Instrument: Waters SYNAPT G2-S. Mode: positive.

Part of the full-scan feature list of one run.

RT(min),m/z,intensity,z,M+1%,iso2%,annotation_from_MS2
9.87,699.7934,9.5e3,-,-,-,
9.87,793.5891,8.5e3,-,-,-,
9.87,802.1052,8.3e3,-,-,-,
9.87,737.3556,7.8e3,-,-,-,
9.93,761.3867,2.3e4,-,-,-,
9.93,763.0479,9.1e3,2,143,-,
9.93,847.4124,7.9e3,-,-,-,
9.99,769.2364,9.2e4,-,-,-,
9.99,705.0503,8.9e4,-,-,-,
9.99,769.4187,7.1e4,-,-,-,
9.99,845.9594,6.3e4,-,-,-,
9.99,769.5098,4.6e4,-,-,-,
9.99,845.7590,3.9e4,-,-,-,
9.99,769.6023,2.8e4,-,-,-,
9.99,846.3595,2.8e4,-,-,-,
9.99,812.3966,2.2e4,-,-,-,
9.99,829.1489,1.3e4,-,-,-,
9.99,783.8734,9.2e3,-,-,-,
10.08,746.3794,1.1e5,-,-,-,
10.08,764.9431,2.4e4,-,-,-,
10.08,765.0874,1.8e4,-,-,-,
10.08,848.5570,1.3e4,-,-,-,
10.08,765.3706,1.2e4,-,-,-,
10.08,765.2253,1.2e4,-,-,-,
10.08,848.7079,9.0e3,-,-,-,
10.15,835.4111,4.4e4,-,-,-,
10.15,835.3023,4.3e4,3,77,-,
10.15,835.5192,4.1e4,-,-,-,
10.15,805.3961,9.5e3,-,-,-,
10.38,814.2747,1.8e4,3,81,-,
10.38,826.8841,1.0e4,-,-,-,
10.38,763.3838,9.9e3,-,-,-,
10.38,848.8869,9.4e3,-,-,-,
10.38,791.8018,9.1e3,-,-,-,
10.44,462.2643,4.6e5,-,-,-,
10.44,596.2956,3.5e4,-,-,-,
10.51,480.2749,7.3e5,-,-,-,
10.59,536.2613,6.1e4,-,-,-,C26H43NO7S [M+Na]+
10.65,496.2691,9.7e4,-,-,-,C26H42NO6S+
10.65,478.2589,5.2e4,1,26,-,
10.65,460.2485,2.5e4,1,29,-,
10.65,687.3304,1.5e4,-,-,-,
10.74,822.5535,1.5e4,-,-,-,
10.74,822.4274,1.5e4,-,-,-,
10.80,673.3489,1.4e4,-,-,-,
10.89,462.2645,3.4e6,1,27,-,
10.89,480.2748,6.7e5,-,-,-,
10.89,538.2772,4.8e5,-,-,-,
10.89,337.2511,4.4e5,-,-,-,
10.89,520.2668,1.2e5,-,-,-,
11.01,631.3432,1.9e4,1,40,-,
11.01,673.2249,1.6e4,1,27,-,
11.10,671.3354,5.0e4,1,39,-,
11.16,355.2613,2.8e5,1,23,-,
11.16,159.1164,1.2e4,-,-,-,
11.16,542.2487,1.1e4,-,-,-,
11.24,431.2741,2.3e5,-,-,-,
11.24,353.2457,1.5e5,-,-,-,
11.24,373.2718,1.2e5,-,-,-,
11.24,429.2588,6.8e4,-,-,-,
11.24,371.2564,5.3e4,-,-,-,
11.24,511.2993,1.5e4,1,32,-,
11.30,497.3204,1.6e4,-,-,-,
11.30,391.2066,1.2e4,-,-,-,
11.39,464.2801,3.4e5,1,26,-,
11.39,301.2151,2.8e4,-,-,-,
11.39,504.2717,2.1e4,-,-,-,
11.39,457.3277,1.6e4,-,-,-,
11.39,473.3222,1.2e4,-,-,-,
11.45,437.3023,7.8e4,-,-,-,
11.45,544.2644,4.4e4,-,-,-,
11.45,455.3126,4.2e4,-,-,-,C29H43O4+
11.45,439.3175,2.7e4,-,-,-,
11.45,393.3130,1.7e4,-,-,-,
11.45,421.3076,1.6e4,-,-,-,
11.45,411.3229,1.3e4,-,-,-,
11.45,425.3021,1.1e4,-,-,-,
11.45,512.3326,1.1e4,-,-,-,
11.45,187.1476,7.8e3,-,-,-,
11.51,467.3125,1.8e4,-,-,-,
11.51,482.2905,1.2e4,-,-,-,
11.51,427.3173,9.6e3,-,-,-,
11.60,355.2616,1.1e5,-,-,-,
11.60,413.3028,1.4e4,-,-,-,
11.60,476.2771,1.3e4,-,-,-,
11.66,425.1545,1.5e5,-,-,-,
11.66,313.2726,7.7e3,1,24,-,
11.74,671.3360,2.9e4,-,-,-,
11.74,495.3047,1.6e4,1,28,-,
11.80,839.4567,5.5e4,1,7,-,
11.80,839.6573,5.1e4,-,-,-,
11.80,839.2563,4.6e4,-,-,-,
11.80,839.8578,3.4e4,-,-,-,
11.80,840.0581,1.9e4,-,-,-,
11.80,839.0549,1.9e4,-,-,-,
11.80,389.1912,1.8e4,-,-,-,
11.80,615.3490,1.6e4,1,41,-,
11.80,335.2188,1.1e4,-,-,-,
11.80,843.8529,1.1e4,-,-,-,
11.89,359.2179,4.6e4,-,-,-,
